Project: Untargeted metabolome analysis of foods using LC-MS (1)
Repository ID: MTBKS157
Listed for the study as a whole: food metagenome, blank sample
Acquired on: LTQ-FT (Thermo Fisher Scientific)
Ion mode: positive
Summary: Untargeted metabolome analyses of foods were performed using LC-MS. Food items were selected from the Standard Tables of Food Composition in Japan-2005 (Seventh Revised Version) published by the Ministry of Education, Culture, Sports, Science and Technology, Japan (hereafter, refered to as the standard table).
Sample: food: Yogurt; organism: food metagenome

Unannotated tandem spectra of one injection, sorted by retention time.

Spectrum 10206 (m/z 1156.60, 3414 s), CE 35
strong (>30%): 715.438 1097.466 1128.068 1141.949
medium (5-30%): 477.584 568.959 671.807

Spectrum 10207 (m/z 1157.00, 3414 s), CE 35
strong (>30%): 653.150 773.440 841.497 1006.668 1033.083 1080.978 1112.385 1138.499
medium (5-30%): 314.343 391.877 487.302 625.884 633.040 826.595 856.380 957.530 1007.582 1035.613 1086.999 1134.687

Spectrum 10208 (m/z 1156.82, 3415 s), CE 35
strong (>30%): 741.450 844.189 969.614 1040.882 1116.248 1134.000 1152.807
medium (5-30%): 536.250

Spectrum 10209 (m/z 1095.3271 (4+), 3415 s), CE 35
strong (>30%): 1963.583 1965.095 1969.496 1973.400
medium (5-30%): 1192.267 1870.735 1900.629 1927.249 1928.320 1931.873 1944.705 1948.554 1956.347 1959.272 1966.421 1976.749 1979.278 1985.277 1986.040 1988.131 1994.795 1998.784

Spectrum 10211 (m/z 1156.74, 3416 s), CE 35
strong (>30%): 625.660 666.495 971.945 1038.483 1057.362 1119.540 1124.402 1125.675 1131.879 1138.728
medium (5-30%): 654.608

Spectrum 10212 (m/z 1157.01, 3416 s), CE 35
strong (>30%): 1106.189 1120.593 1124.120
medium (5-30%): 841.809 911.298 930.651 1035.681 1040.595 1089.928 1096.921 1097.666 1106.932 1117.870 1124.853 1138.226
weak (<5%): 441.003 686.474 718.996 1008.902

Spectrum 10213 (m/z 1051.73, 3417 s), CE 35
strong (>30%): 742.922 873.829 1006.312
medium (5-30%): 1004.018 1033.267

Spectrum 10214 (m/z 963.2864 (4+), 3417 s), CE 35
strong (>30%): 1990.748
medium (5-30%): 900.649 933.884 1036.891 1137.418 1207.374 1293.340 1896.420 1950.059 1957.839 1963.286 1968.565 1971.209 1974.040 1975.862 1982.147 1983.558 1986.226 1989.235 1991.437 1995.276
weak (<5%): 883.640

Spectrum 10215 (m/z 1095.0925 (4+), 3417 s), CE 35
strong (>30%): 1952.781 1955.039 1957.891 1967.974 1971.576 1972.256 1996.104 1997.291 1998.495
medium (5-30%): 1217.098 1834.266 1877.754 1903.590 1915.093 1923.173 1940.993 1985.989 1988.150 1988.990 1990.276 1991.902 1994.143

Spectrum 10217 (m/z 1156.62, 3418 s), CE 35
strong (>30%): 1084.113
medium (5-30%): 583.672 591.809 1018.584 1128.127
weak (<5%): 491.333

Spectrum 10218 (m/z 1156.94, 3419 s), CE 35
strong (>30%): 491.368 580.858 682.415 698.312 904.049 1120.682 1139.366
medium (5-30%): 1088.650

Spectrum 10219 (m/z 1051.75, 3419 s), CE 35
strong (>30%): 899.605 901.163 920.535 987.654 1020.434 1036.863
medium (5-30%): 779.112
